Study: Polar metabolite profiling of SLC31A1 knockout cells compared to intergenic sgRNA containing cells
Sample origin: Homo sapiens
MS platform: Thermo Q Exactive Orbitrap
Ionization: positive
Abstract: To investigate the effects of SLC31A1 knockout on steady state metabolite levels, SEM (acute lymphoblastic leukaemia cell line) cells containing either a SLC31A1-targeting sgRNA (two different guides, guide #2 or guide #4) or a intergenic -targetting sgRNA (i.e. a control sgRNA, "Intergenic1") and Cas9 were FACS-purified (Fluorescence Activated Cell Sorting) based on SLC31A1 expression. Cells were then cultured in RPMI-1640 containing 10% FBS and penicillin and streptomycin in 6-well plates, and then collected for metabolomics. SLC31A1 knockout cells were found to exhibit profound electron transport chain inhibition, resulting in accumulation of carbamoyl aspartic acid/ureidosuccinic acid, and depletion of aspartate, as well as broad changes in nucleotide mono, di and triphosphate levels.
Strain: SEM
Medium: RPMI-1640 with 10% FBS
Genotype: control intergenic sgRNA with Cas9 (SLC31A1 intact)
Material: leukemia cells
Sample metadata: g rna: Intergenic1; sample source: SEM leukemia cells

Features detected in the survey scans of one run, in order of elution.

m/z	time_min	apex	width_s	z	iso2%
306.129	8.24	1.0e5	13	-	-
158.092	8.26	1.1e6	12	1	-
159.040	8.26	1.0e6	12	-	-
154.044	8.26	8.1e5	19	-	-
123.055	8.26	6.7e5	12	-	-
144.066	8.26	5.7e5	30	-	-
221.065	8.26	2.1e5	13	-	-
171.064	8.26	1.8e5	10	-	-
126.091	8.26	1.5e5	66	-	-
208.072	8.26	1.5e5	8	-	-
225.087	8.26	1.0e5	9	-	-
121.040	8.28	1.1e6	10	-	-
149.034	8.28	3.3e5	13	-	-
204.063	8.28	2.7e5	12	-	-
109.040	8.28	2.4e5	12	-	-
227.066	8.28	1.9e5	14	-	-
163.071	8.28	1.9e5	13	-	-
186.053	8.28	1.7e5	10	-	-
370.987	8.28	1.2e5	5	-	-
193.061	8.28	1.0e5	10	-	-
86.060	8.30	1.1e6	63	-	-
247.129	8.30	6.4e5	10	-	-
236.150	8.30	5.7e5	14	2	-
216.050	8.30	4.3e5	12	-	-
211.019	8.30	3.7e5	18	-	-
151.050	8.30	3.1e5	13	-	-
293.035	8.30	2.1e5	10	-	-
142.086	8.30	1.6e5	76	-	-
789.616	8.30	1.3e5	69	-	-
359.039	8.30	1.3e5	7	-	-
211.071	8.30	1.3e5	15	-	-
140.082	8.30	1.2e5	27	-	-
286.092	8.30	1.1e5	25	-	-
256.081	8.30	1.1e5	65	-	-
231.145	8.30	1.1e5	8	-	-
212.084	8.32	4.8e5	51	-	-
164.055	8.32	4.4e5	35	-	-
174.076	8.32	2.6e5	73	-	-
276.071	8.32	2.5e5	15	-	-
281.026	8.32	2.3e5	9	-	-
377.053	8.32	1.7e5	10	-	-
406.131	8.32	1.6e5	20	-	-
316.102	8.32	1.5e5	23	-	-
228.098	8.32	1.2e5	23	-	-
362.107	8.32	1.1e5	19	-	-
134.045	8.32	1.0e5	7	-	-
196.060	8.34	1.0e6	12	1	-
266.087	8.34	3.7e5	22	-	-
350.107	8.34	3.4e5	13	-	-
358.114	8.34	3.3e5	8	-	-
361.054	8.34	3.1e5	8	-	-
178.050	8.34	2.9e5	12	-	-
356.099	8.34	2.9e5	10	-	-
332.097	8.34	2.5e5	27	-	-
950.708	8.34	2.0e5	24	-	-
191.082	8.34	1.7e5	9	-	-
379.029	8.34	1.6e5	13	-	-
212.011	8.34	1.5e5	32	-	-
362.074	8.34	1.4e5	6	-	-
201.039	8.34	1.2e5	9	-	-
178.071	8.36	8.5e5	14	-	-
189.037	8.36	8.2e5	9	-	-
186.076	8.36	5.6e5	12	-	-
363.070	8.36	5.4e5	8	-	-
140.071	8.36	2.9e5	10	-	-
180.087	8.36	2.6e5	14	-	-
260.076	8.36	2.3e5	32	-	-
294.082	8.36	2.2e5	16	-	-
257.077	8.36	1.7e5	14	-	-
165.051	8.36	1.3e5	20	-	-
384.149	8.36	1.2e5	8	-	-
366.115	8.36	1.2e5	6	-	-
147.080	8.36	1.2e5	58	-	-
761.584	8.36	1.1e5	53	-	-
377.014	8.36	1.1e5	5	-	-
171.132	8.36	1.0e5	13	-	-
330.047	8.36	1.0e5	7	-	-
328.104	8.37	1.0e6	8	-	-
173.021	8.37	7.4e5	8	-	-
166.071	8.37	6.4e5	46	-	-
227.102	8.37	5.9e5	15	-	-
262.092	8.37	5.4e5	32	-	-
326.088	8.37	5.1e5	9	-	-
98.984	8.37	4.6e5	8	-	-
248.076	8.37	3.8e5	35	-	-
344.090	8.37	3.5e5	10	-	-
262.049	8.37	3.2e5	12	-	-
327.108	8.37	3.1e5	7	-	-
140.011	8.37	2.7e5	8	-	-
209.092	8.37	2.7e5	10	-	-
150.076	8.37	2.4e5	13	-	-
154.086	8.37	2.2e5	67	-	-
355.072	8.37	2.1e5	8	-	-
285.013	8.37	2.1e5	9	-	-
214.082	8.37	2.0e5	10	-	-
293.067	8.37	2.0e5	6	-	-
228.123	8.37	1.7e5	32	-	-
150.055	8.37	1.5e5	21	-	-
349.019	8.37	1.4e5	5	-	-
379.044	8.37	1.3e5	6	-	-
